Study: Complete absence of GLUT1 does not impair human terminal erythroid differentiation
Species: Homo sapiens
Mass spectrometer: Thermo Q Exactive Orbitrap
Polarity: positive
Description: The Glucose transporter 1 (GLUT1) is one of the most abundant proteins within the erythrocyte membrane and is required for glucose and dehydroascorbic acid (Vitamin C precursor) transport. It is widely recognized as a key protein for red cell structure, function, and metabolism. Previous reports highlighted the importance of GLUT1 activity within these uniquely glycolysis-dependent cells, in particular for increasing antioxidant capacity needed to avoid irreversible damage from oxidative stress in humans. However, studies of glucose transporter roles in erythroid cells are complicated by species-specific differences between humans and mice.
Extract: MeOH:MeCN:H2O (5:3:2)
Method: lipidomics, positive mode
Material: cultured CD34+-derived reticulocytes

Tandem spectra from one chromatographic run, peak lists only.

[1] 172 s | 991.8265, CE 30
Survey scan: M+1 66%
DOMINANT: m/z 79.9802,89.9215,242.1976,272.1318,649.9875,692.9113,833.3049

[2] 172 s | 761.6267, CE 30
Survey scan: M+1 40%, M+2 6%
DOMINANT: m/z 92.1040,184.0730
INTERMEDIATE: m/z 178.1840,200.8858,462.3293

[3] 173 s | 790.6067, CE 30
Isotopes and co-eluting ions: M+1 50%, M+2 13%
DOMINANT: m/z 184.0732
MINOR: m/z 68.9292,86.0969,92.1028,127.0918,182.1085,502.3080,649.5156

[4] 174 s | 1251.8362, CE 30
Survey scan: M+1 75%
DOMINANT: m/z 92.1009,460.0572,539.2096,539.7141,653.6456,1171.5450

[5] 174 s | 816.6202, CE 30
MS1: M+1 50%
DOMINANT: m/z 184.0732
MINOR: m/z 60.0816,86.0970,92.1055,124.9999,758.5721

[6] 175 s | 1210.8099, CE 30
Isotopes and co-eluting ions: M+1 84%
DOMINANT: m/z 259.1689
INTERMEDIATE: m/z 203.1066
MINOR: m/z 92.1033,123.1248,163.1117,217.1582,219.1743,224.2861,259.1401,259.1974,260.2241,358.7003,415.1721,449.9589,471.2356,527.2983,543.2997,617.2686,619.2888,803.4702

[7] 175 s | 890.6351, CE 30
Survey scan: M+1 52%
DOMINANT: m/z 184.0730
INTERMEDIATE: m/z 92.1011
MINOR: m/z 129.8256,151.8807,173.8614,187.1442,201.0644,293.7575,614.6864,662.8218,716.9611,735.5702,887.8246,888.0503

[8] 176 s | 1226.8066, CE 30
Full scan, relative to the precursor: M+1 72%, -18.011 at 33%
DOMINANT: m/z 239.0748,644.8145,802.4221

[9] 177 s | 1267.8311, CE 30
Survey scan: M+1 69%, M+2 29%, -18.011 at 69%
DOMINANT: m/z 92.1044,739.7100
INTERMEDIATE: m/z 129.9724,248.8753,532.6797,580.8190,922.7076

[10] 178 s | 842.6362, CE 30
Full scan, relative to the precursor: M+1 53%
DOMINANT: m/z 184.0732
MINOR: m/z 60.0816,86.0970,92.1045,124.9996,647.7893,784.5870

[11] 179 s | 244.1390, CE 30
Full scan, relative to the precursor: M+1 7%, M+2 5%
DOMINANT: m/z 119.0191,142.0348,161.0657,179.0762
INTERMEDIATE: m/z 101.0087,137.0293,160.0454
MINOR: m/z 80.0714,92.1001,92.1059,101.9504,124.0245,128.1663,132.9026,133.9668,137.9714,143.0554,160.9869,179.9583,184.0827

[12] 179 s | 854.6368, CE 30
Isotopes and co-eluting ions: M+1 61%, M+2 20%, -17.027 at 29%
DOMINANT: m/z 184.0735
INTERMEDIATE: m/z 92.1032
MINOR: m/z 119.1260,230.9328,261.8396,286.2961,349.8347

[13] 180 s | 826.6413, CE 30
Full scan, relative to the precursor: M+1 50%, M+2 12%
DOMINANT: m/z 184.0732
MINOR: m/z 86.0969,92.1042,113.9691,124.9997,199.8699,220.0365,232.7845,259.8494,301.3009,311.3077,328.2838,347.8244,768.5876

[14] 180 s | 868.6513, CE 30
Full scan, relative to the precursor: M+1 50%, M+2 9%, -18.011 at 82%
DOMINANT: m/z 184.0732
MINOR: m/z 86.0969,92.1003,92.1062,125.0004,263.7910,270.1933,615.8455,664.6595,725.4515,810.6033

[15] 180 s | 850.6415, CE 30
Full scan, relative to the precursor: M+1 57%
DOMINANT: m/z 184.0733
MINOR: m/z 59.0612,86.0969,92.1049,130.9251,155.8064,208.7587,307.8022,498.1143,547.2720,570.3493,658.4282,672.4798

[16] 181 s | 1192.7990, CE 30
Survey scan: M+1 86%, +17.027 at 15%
DOMINANT: m/z 259.1689
INTERMEDIATE: m/z 92.1005,203.1059
MINOR: m/z 92.1067,110.9469,444.6979,452.2627,465.3492,650.7444,653.8895,775.0313

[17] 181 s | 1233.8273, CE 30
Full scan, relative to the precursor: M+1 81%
DOMINANT: m/z 92.1053,278.7109,513.7959
INTERMEDIATE: m/z 174.0161,336.9604

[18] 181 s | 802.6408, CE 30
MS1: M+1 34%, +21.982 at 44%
DOMINANT: m/z 184.0733
INTERMEDIATE: m/z 92.1042,134.8473,207.7661,285.9165,367.8801

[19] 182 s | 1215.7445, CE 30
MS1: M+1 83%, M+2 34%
DOMINANT: m/z 1215.7416
INTERMEDIATE: m/z 92.0717,140.0842,820.5734,1043.1543,1174.1655

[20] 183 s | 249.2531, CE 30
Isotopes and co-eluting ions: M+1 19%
DOMINANT: m/z 118.1230,132.1384
MINOR: m/z 92.1044

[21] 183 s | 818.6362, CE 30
DOMINANT: m/z 184.0732
INTERMEDIATE: m/z 92.1036
MINOR: m/z 61.0822,79.0044,86.0969,91.0547,95.0860,196.1802,278.7924,544.2954,546.4150,574.5602,622.5187,677.5491,744.1320

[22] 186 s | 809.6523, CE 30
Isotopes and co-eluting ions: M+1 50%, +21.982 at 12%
DOMINANT: m/z 184.0732
INTERMEDIATE: m/z 86.0971
MINOR: m/z 60.0818,76.9400,92.1039,103.9797,124.9477,124.9993,135.0182,189.8256,291.3100,339.3079,345.4225

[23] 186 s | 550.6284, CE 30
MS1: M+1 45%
DOMINANT: m/z 550.6284
MINOR: m/z 59.0614,61.1809,67.5039,92.1021,211.5666

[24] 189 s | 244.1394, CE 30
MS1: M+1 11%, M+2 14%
DOMINANT: m/z 119.0191,142.0350,161.0658,179.0762
INTERMEDIATE: m/z 101.0088,101.9504,137.0295,160.0451
MINOR: m/z 83.9418,84.9522,88.0726,92.1043,115.9089,115.9546,119.9605,124.0243,143.0550,160.9866,161.0450,165.0517,179.9582,179.9777,184.0817,203.1141

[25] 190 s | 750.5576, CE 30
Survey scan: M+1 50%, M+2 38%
DOMINANT: m/z 88.1126
MINOR: m/z 92.1020

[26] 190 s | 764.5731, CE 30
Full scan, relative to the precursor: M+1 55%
DOMINANT: m/z 102.1281
MINOR: m/z 60.0817,62.0661,92.1029,104.0835,606.3339

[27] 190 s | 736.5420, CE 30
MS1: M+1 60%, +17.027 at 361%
DOMINANT: m/z 74.0972,92.1043
INTERMEDIATE: m/z 72.0895,93.1143,435.7106,631.3195,658.4926

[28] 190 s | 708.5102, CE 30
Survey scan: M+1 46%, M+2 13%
DOMINANT: m/z 52.9560,60.0774,61.0510,62.0117,270.9955,406.1031,492.8615,551.3351

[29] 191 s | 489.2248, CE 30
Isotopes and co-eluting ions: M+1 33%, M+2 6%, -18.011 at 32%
DOMINANT: m/z 59.0612,92.1038,392.7193,489.2222
INTERMEDIATE: m/z 119.8495,150.0776,174.0745,174.9564,177.8714,291.9703,297.8158,437.4942

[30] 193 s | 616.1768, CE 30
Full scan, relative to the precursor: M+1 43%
DOMINANT: m/z 92.1016,557.1603,616.1760
INTERMEDIATE: m/z 126.0352,293.7195

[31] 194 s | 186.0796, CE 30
DOMINANT: m/z 103.0066,121.0163
INTERMEDIATE: m/z 71.0345,144.0319

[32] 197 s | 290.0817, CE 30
DOMINANT: m/z 205.9874
INTERMEDIATE: m/z 169.0854,187.9764,246.0200
MINOR: m/z 55.0573,92.1011,92.1061,168.8067,172.9901

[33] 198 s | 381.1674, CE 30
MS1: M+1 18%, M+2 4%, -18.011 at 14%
DOMINANT: m/z 92.1023,381.1654
INTERMEDIATE: m/z 70.0901,108.8914

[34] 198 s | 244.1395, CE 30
DOMINANT: m/z 119.0191,142.0349,161.0658,179.0763
INTERMEDIATE: m/z 101.0088,101.9503,124.0248,137.0296,160.0452
MINOR: m/z 56.9047,61.9616,80.8797,93.0902,115.9547,116.0640,119.9604,143.0557,160.9867,161.0433,179.9578,184.0819,224.2390

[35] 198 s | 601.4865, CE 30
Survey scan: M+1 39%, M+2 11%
DOMINANT: m/z 55.0647,59.0612,81.8678,111.9142,228.9995,390.1678,591.1630

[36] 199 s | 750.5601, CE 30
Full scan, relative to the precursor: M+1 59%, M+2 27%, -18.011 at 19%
DOMINANT: m/z 88.1127,92.1050
INTERMEDIATE: m/z 55.8929,59.9409,67.0755,279.1675,318.8845

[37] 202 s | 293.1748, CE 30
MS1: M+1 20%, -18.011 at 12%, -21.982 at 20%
DOMINANT: m/z 92.1032,293.1733
INTERMEDIATE: m/z 101.0602,153.0535,159.1830,163.9205,237.1124

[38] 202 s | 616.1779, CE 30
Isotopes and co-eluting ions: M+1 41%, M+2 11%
DOMINANT: m/z 61.0898,64.0954,80.0108,161.1638,219.8817,335.9071,370.7951,490.5414,558.0265

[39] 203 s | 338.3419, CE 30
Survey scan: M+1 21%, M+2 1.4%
DOMINANT: m/z 69.0703,83.0863,97.1014,121.1013,256.2622,338.3405
INTERMEDIATE: m/z 56.9737,65.9390,158.0883,178.7884,256.1539

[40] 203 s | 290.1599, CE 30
DOMINANT: m/z 205.9875
INTERMEDIATE: m/z 169.0859,187.9766
MINOR: m/z 62.0683,92.1022,104.0782,108.9957,163.9775,167.1064,246.0189,261.1003

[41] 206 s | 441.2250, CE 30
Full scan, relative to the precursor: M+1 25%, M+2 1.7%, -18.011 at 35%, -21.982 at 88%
DOMINANT: m/z 441.2293
INTERMEDIATE: m/z 117.0233,275.9374,409.0871

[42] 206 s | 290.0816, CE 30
DOMINANT: m/z 205.9875
INTERMEDIATE: m/z 187.9775
MINOR: m/z 92.1029,101.9869,169.0862,191.9394,218.0018,246.0180

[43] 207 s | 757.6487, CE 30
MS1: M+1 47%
DOMINANT: m/z 59.0613
INTERMEDIATE: m/z 59.1697,74.2714,85.9522,142.5425,145.5013,183.2228

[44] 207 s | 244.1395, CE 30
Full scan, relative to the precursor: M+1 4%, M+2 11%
DOMINANT: m/z 119.0192,142.0350,161.0658,179.0761
INTERMEDIATE: m/z 92.1022,101.0088,101.9503,137.0295,160.0456
MINOR: m/z 65.9117,92.9968,160.9872,184.0814,232.1222

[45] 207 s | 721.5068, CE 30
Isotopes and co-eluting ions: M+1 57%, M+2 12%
DOMINANT: m/z 59.0612
INTERMEDIATE: m/z 80.6292,81.2183,122.8225,141.1036,362.5786,512.5303

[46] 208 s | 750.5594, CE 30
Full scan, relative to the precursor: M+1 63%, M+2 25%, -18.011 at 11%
DOMINANT: m/z 88.1127,92.1026
INTERMEDIATE: m/z 90.8627,171.9449,516.8042

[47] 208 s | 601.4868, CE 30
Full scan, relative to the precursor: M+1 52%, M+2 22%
DOMINANT: m/z 59.0613,73.8952,74.8773,92.1050,328.1728,388.7236,499.7556,543.5380,570.3775

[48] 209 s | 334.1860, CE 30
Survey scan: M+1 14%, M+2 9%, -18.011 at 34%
DOMINANT: m/z 57.0162,63.4947,117.7830,119.3754,132.4901,146.2831,146.8046,313.7786,324.2949

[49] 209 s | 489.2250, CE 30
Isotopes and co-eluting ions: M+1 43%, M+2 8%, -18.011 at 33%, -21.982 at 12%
DOMINANT: m/z 489.2231
INTERMEDIATE: m/z 59.0611,77.1015,92.1049,167.9094,201.2113,466.8880,483.3531

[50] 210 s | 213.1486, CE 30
DOMINANT: m/z 82.7531,88.1127,201.0620

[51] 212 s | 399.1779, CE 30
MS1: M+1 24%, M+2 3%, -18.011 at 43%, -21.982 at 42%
DOMINANT: m/z 399.1763
INTERMEDIATE: m/z 59.0612
MINOR: m/z 77.8953,110.9359,145.8978,169.1875,347.0000
